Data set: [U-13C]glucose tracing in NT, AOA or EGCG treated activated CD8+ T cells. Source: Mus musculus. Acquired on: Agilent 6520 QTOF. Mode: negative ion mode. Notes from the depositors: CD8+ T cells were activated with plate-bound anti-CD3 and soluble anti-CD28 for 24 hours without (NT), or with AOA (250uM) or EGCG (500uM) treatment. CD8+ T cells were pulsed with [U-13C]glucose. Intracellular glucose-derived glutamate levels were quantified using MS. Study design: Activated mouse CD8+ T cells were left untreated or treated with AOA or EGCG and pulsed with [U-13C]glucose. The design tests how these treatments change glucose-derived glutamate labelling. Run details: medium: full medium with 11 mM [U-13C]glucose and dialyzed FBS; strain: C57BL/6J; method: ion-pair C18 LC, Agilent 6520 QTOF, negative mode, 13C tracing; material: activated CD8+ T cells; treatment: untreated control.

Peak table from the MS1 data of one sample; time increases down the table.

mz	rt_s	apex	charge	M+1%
713.019	109	3.2e3	-	-
759.024	109	3.2e3	-	-
487.009	109	3.1e3	-	-
697.022	109	3.1e3	-	-
727.023	109	3.1e3	-	-
635.019	109	3.0e3	-	-
723.021	109	3.0e3	-	-
731.020	109	2.9e3	-	-
685.024	109	2.9e3	-	-
689.017	109	2.9e3	-	-
225.002	109	2.9e3	-	-
717.024	109	2.9e3	-	-
651.022	109	2.9e3	-	-
721.022	109	2.8e3	-	-
719.023	109	2.8e3	-	-
92.034	109	2.8e3	-	-
753.021	109	2.7e3	-	-
701.017	109	2.7e3	-	-
733.023	109	2.7e3	-	-
711.019	109	2.7e3	-	-
777.022	109	2.6e3	-	-
715.022	109	2.6e3	-	-
208.045	109	2.6e3	-	-
755.025	109	2.6e3	-	-
763.022	109	2.5e3	-	-
735.020	109	2.5e3	-	-
749.023	109	2.5e3	-	-
791.025	109	2.5e3	-	-
761.023	109	2.4e3	-	-
767.022	109	2.4e3	-	-
729.019	109	2.4e3	-	-
737.023	109	2.4e3	-	-
679.015	109	2.4e3	-	-
751.018	109	2.4e3	-	-
757.017	109	2.4e3	-	-
785.023	109	2.3e3	-	-
775.020	109	2.3e3	-	-
769.023	109	2.3e3	-	-
781.027	109	2.3e3	-	-
799.027	109	2.2e3	-	-
771.016	109	2.2e3	-	-
765.025	109	2.2e3	-	-
805.018	109	2.2e3	-	-
787.025	109	2.2e3	-	-
747.023	109	2.2e3	-	-
789.020	109	2.1e3	-	-
743.021	109	2.1e3	-	-
807.023	109	2.1e3	-	-
795.021	109	2.0e3	-	-
827.024	109	2.0e3	-	-
779.028	109	2.0e3	-	-
823.025	109	2.0e3	-	-
797.024	109	1.9e3	-	-
841.020	109	1.9e3	-	-
809.021	109	1.9e3	-	-
801.023	109	1.9e3	-	-
821.015	109	1.9e3	-	-
813.022	109	1.8e3	-	-
817.024	109	1.8e3	-	-
793.023	109	1.8e3	-	-
857.027	109	1.8e3	-	-
412.253	109	1.8e3	-	-
825.023	109	1.7e3	-	-
811.026	109	1.7e3	-	-
843.027	109	1.7e3	-	-
877.026	109	1.6e3	-	-
845.023	109	1.6e3	-	-
839.023	109	1.5e3	-	-
855.026	109	1.5e3	-	-
859.028	109	1.5e3	-	-
863.025	109	1.4e3	-	-
847.026	109	1.3e3	-	-
849.027	109	1.3e3	-	-
469.283	110	4.0e3	-	-
467.308	110	3.6e3	-	-
143.034	110	3.3e3	-	-
73.028	110	3.3e3	-	-
251.131	110	2.4e3	-	-
735.026	110	2.3e3	-	-
741.024	110	2.3e3	-	-
121.029	110	2.1e3	-	-
120.028	110	2.1e3	-	-
399.223	110	1.9e3	-	-
831.023	110	1.9e3	-	-
803.019	110	1.7e3	-	-
837.027	110	1.7e3	-	-
473.286	110	1.7e3	-	-
879.029	110	1.3e3	-	-
134.963	110	4.0e3	-	-
202.997	110	3.6e3	-	-
132.056	110	2.7e3	-	-
275.168	110	1.5e3	-	-
90.018	110	1.4e3	-	-
303.199	110	1.4e3	-	-
175.060	110	3.1e3	-	-
101.003	110	2.3e3	-	-
236.093	110	1.5e3	-	-
305.210	110	1.5e3	-	-
285.126	110	3.5e3	1	19
85.029	110	2.8e3	-	-
153.002	110	2.2e3	-	-
399.120	112	1.4e3	-	-
202.943	112	1.6e3	-	-
216.983	113	4.5e3	-	-
116.929	113	1.4e3	-	-
309.103	113	4.0e3	-	-
788.946	113	3.6e3	-	-
242.013	113	3.3e3	-	-
447.134	113	2.6e3	1	23
838.943	113	2.6e3	-	-
738.956	113	1.9e3	-	-
421.976	113	1.7e3	-	-
154.999	113	1.6e3	-	-
133.992	113	1.4e3	-	-
202.995	113	3.4e3	-	-
265.075	113	2.2e3	-	-
396.984	113	2.1e3	-	-
371.975	113	1.8e3	-	-
190.957	113	1.7e3	-	-
688.955	113	1.4e3	-	-
581.000	113	1.4e3	-	-
531.008	113	1.3e3	-	-
202.053	114	2.2e3	-	-
343.134	114	1.7e3	-	-
116.927	114	1.6e3	-	-
307.112	114	1.5e3	-	-
449.011	114	1.3e3	-	-
549.005	114	1.3e3	-	-
297.148	114	1.3e3	-	-
59.014	114	1.6e3	-	-
467.004	114	1.4e3	-	-
417.010	114	1.4e3	-	-
281.017	114	1.4e3	-	-
301.120	114	4.4e3	1	16
185.025	114	2.6e3	-	-
239.058	115	4.5e3	-	-
147.021	115	2.8e3	-	-
103.003	115	2.7e3	-	-
124.992	115	2.4e3	-	-
199.009	115	1.8e3	-	-
119.033	115	1.5e3	-	-
96.964	115	1.4e3	-	-
149.025	115	1.7e3	-	-
161.044	115	2.9e3	-	-
101.023	115	2.8e3	-	-
259.004	115	1.6e3	-	-
226.993	116	2.3e3	-	-
179.074	116	1.9e3	-	-
103.034	117	2.3e3	-	-
326.030	117	1.5e3	-	-
309.000	117	1.3e3	-	-
103.037	117	2.4e3	-	-
171.012	117	3.1e3	1	16
373.005	117	1.8e3	-	-
223.012	117	1.4e3	-	-
191.010	118	1.4e3	-	-
245.002	118	1.4e3	-	-
455.005	118	1.3e3	-	-
281.007	118	1.4e3	-	-
332.095	119	1.7e3	-	-
246.996	119	1.4e3	-	-
254.079	119	1.9e3	-	-
359.002	119	1.8e3	-	-
234.004	119	1.8e3	-	-
395.004	119	1.4e3	-	-
115.920	119	2.3e3	-	-
218.991	119	1.8e3	-	-
317.009	119	1.5e3	-	-
369.008	119	1.5e3	-	-
234.998	119	1.4e3	-	-
423.004	119	1.3e3	-	-
195.000	119	1.3e3	-	-
419.013	119	1.3e3	-	-
176.036	119	2.1e3	-	-
341.004	119	2.0e3	-	-
269.004	119	1.5e3	-	-
405.014	119	1.5e3	-	-
351.007	119	1.5e3	-	-
337.013	119	1.5e3	-	-
321.007	119	1.4e3	-	-
327.010	119	1.3e3	-	-
487.019	119	1.3e3	-	-
263.001	119	1.3e3	-	-
187.045	120	1.9e3	-	-
355.013	120	1.9e3	1	25
244.997	120	1.6e3	-	-
361.000	120	1.6e3	-	-
375.001	120	1.5e3	-	-
319.004	120	1.5e3	-	-
381.003	120	1.4e3	1	21
251.004	120	1.4e3	-	-
387.015	120	1.3e3	-	-
339.004	120	1.3e3	-	-
353.007	120	1.3e3	-	-
323.009	120	2.2e3	-	-
291.006	120	2.1e3	-	-
177.000	120	1.9e3	-	-
307.002	120	1.6e3	-	-
433.014	120	1.6e3	-	-
223.016	120	1.5e3	-	-
391.003	120	1.5e3	-	-
435.009	120	1.3e3	-	-
331.002	120	1.3e3	-	-
305.012	120	1.5e3	1	26
251.000	120	1.3e3	-	-
335.004	120	1.3e3	-	-
309.001	120	1.7e3	1	30
401.009	120	1.5e3	-	-
361.000	120	1.4e3	-	-
387.009	120	1.3e3	-	-
303.004	120	1.3e3	-	-
226.994	121	2.8e3	-	-
209.005	121	2.4e3	-	-
319.008	121	1.6e3	-	-
181.003	121	1.3e3	-	-
165.017	121	1.3e3	-	-
194.991	121	2.1e3	-	-
285.002	121	1.8e3	-	-
325.003	121	1.4e3	-	-
130.993	121	1.3e3	-	-
188.047	121	2.0e3	-	-
319.131	121	1.7e3	-	-
267.009	121	1.5e3	-	-
176.038	121	2.3e3	-	-
186.044	121	1.5e3	-	-
301.006	121	1.5e3	-	-
249.988	121	1.5e3	-	-
92.034	121	3.7e3	-	-
208.045	121	2.9e3	-	-
181.011	121	2.7e3	-	-
217.010	121	1.5e3	-	-
210.051	121	1.4e3	-	-
171.009	121	1.4e3	-	-
367.007	121	1.3e3	-	-
383.012	121	1.3e3	1	28
270.025	122	1.7e3	-	-
73.020	122	1.6e3	-	-
72.017	122	1.6e3	-	-
110.975	122	1.3e3	-	-
381.007	122	1.3e3	-	-
185.006	122	1.4e3	-	-
311.018	123	2.3e3	-	-
319.001	123	1.4e3	-	-
131.034	123	2.6e3	-	-
325.183	123	1.9e3	-	-
114.994	123	2.0e3	-	-
311.168	124	3.4e3	1	22
153.000	124	1.8e3	-	-
333.090	124	1.8e3	1	27
114.992	125	2.4e3	-	-
297.152	125	2.1e3	1	21
332.096	125	2.1e3	-	-
283.108	126	1.9e3	-	-
269.001	126	1.3e3	-	-
355.014	127	1.5e3	-	-
103.007	128	1.4e3	-	-
273.010	128	1.5e3	-	-
319.004	129	1.5e3	-	-
234.004	130	1.5e3	-	-
214.880	130	1.7e3	-	-
216.988	130	1.3e3	-	-
341.004	131	1.6e3	-	-
234.997	131	1.4e3	-	-
419.015	131	1.3e3	-	-
146.966	131	1.8e3	-	-
244.999	132	1.8e3	-	-
417.010	132	1.3e3	-	-
369.011	132	1.3e3	-	-
200.990	132	1.5e3	-	-
343.000	133	1.5e3	-	-
387.012	133	1.3e3	-	-
191.013	133	1.3e3	-	-
234.006	133	1.8e3	-	-
337.011	133	1.5e3	-	-
359.004	133	1.4e3	-	-
251.001	133	1.4e3	-	-
281.001	134	1.3e3	-	-
226.994	134	2.6e3	-	-
339.004	134	1.6e3	-	-
253.002	134	1.4e3	-	-
357.004	134	1.5e3	-	-
238.993	134	1.5e3	-	-
383.011	134	1.5e3	-	-
202.995	134	1.3e3	-	-
308.998	134	1.7e3	-	-
187.860	135	1.7e3	-	-
289.003	135	1.4e3	-	-
321.008	135	1.3e3	-	-
191.008	135	1.3e3	-	-
268.999	136	1.8e3	-	-
274.995	136	1.3e3	-	-
453.010	136	1.5e3	-	-
333.009	136	1.3e3	-	-
133.007	137	1.3e3	-	-
315.008	137	1.3e3	-	-
177.004	137	2.8e3	-	-
71.014	137	2.2e3	-	-
301.002	137	1.5e3	-	-
395.007	137	1.4e3	-	-
445.005	137	1.4e3	-	-
301.006	137	1.3e3	-	-
393.005	137	1.6e3	-	-
289.007	137	1.5e3	-	-
389.006	137	1.4e3	-	-
317.005	137	1.3e3	-	-
387.009	138	1.5e3	-	-
351.007	138	1.4e3	-	-
274.998	138	1.5e3	-	-
397.003	138	1.3e3	-	-
223.012	138	1.8e3	-	-
234.999	138	1.4e3	-	-
159.012	138	1.3e3	-	-
180.998	138	1.3e3	-	-
191.010	138	2.0e3	-	-
319.004	138	1.8e3	-	-
303.005	138	1.5e3	-	-
397.012	138	1.4e3	-	-
403.009	138	1.4e3	-	-
139.006	138	1.3e3	-	-
349.002	138	1.3e3	-	-
363.011	139	1.3e3	-	-
119.030	139	3.0e3	-	-
323.008	139	2.4e3	-	-
357.003	139	1.9e3	-	-
437.012	139	1.8e3	-	-
253.000	139	1.7e3	-	-
317.012	139	1.6e3	-	-
162.995	139	1.5e3	-	-
413.009	139	1.3e3	-	-
131.030	139	1.5e3	-	-
257.001	140	1.6e3	-	-
278.992	140	1.6e3	-	-
439.009	140	1.6e3	-	-
331.000	140	1.5e3	-	-
160.841	140	1.3e3	-	-
176.018	140	1.3e3	-	-
301.004	140	1.9e3	-	-
280.999	140	1.7e3	-	-
367.002	140	1.5e3	-	-
177.012	140	3.3e3	-	-
457.008	140	1.5e3	-	-
451.013	140	1.4e3	-	-
313.000	140	1.4e3	-	-
487.011	140	1.3e3	-	-
421.012	140	1.3e3	-	-
369.004	141	1.7e3	-	-
246.998	141	1.7e3	-	-
330.996	141	1.6e3	-	-
425.005	141	1.4e3	-	-
383.006	141	1.4e3	-	-
399.007	141	1.4e3	-	-
435.010	141	1.3e3	-	-
130.023	141	2.3e3	-	-
385.006	141	1.5e3	-	-
433.011	141	1.4e3	-	-
173.010	141	2.8e3	-	-
127.002	141	1.8e3	-	-
73.029	141	1.3e3	-	-
326.030	141	2.4e3	-	-
191.012	141	1.7e3	-	-
299.000	141	1.6e3	-	-
351.008	141	1.5e3	-	-
391.002	141	1.9e3	-	-
178.025	141	1.6e3	-	-
317.006	141	1.6e3	-	-
435.006	141	1.5e3	-	-
303.002	141	1.5e3	-	-
377.003	141	1.5e3	-	-
409.004	141	1.4e3	-	-
271.009	141	1.4e3	-	-
120.029	141	1.4e3	-	-
267.005	141	1.4e3	-	-
467.012	141	1.3e3	-	-
252.998	142	1.7e3	-	-
133.007	142	1.6e3	-	-
395.003	142	1.5e3	-	-
103.031	142	1.5e3	-	-
469.013	142	1.4e3	-	-
431.004	142	1.4e3	-	-
349.006	142	1.3e3	-	-
223.013	142	1.9e3	-	-
287.005	142	1.8e3	-	-
177.013	142	3.7e3	-	-
220.995	142	1.4e3	-	-
375.003	142	2.0e3	-	-
381.006	142	1.5e3	-	-
335.004	142	1.5e3	-	-
441.003	142	1.4e3	-	-
283.006	142	1.3e3	-	-
321.008	143	1.8e3	-	-
251.002	143	1.7e3	-	-
393.001	143	1.7e3	-	-
244.996	143	2.5e3	-	-
353.032	143	2.2e3	-	-
335.000	143	1.6e3	-	-
299.004	143	1.5e3	-	-
367.007	143	1.3e3	-	-
359.001	143	1.9e3	-	-
242.992	143	1.6e3	-	-
228.999	143	1.6e3	-	-
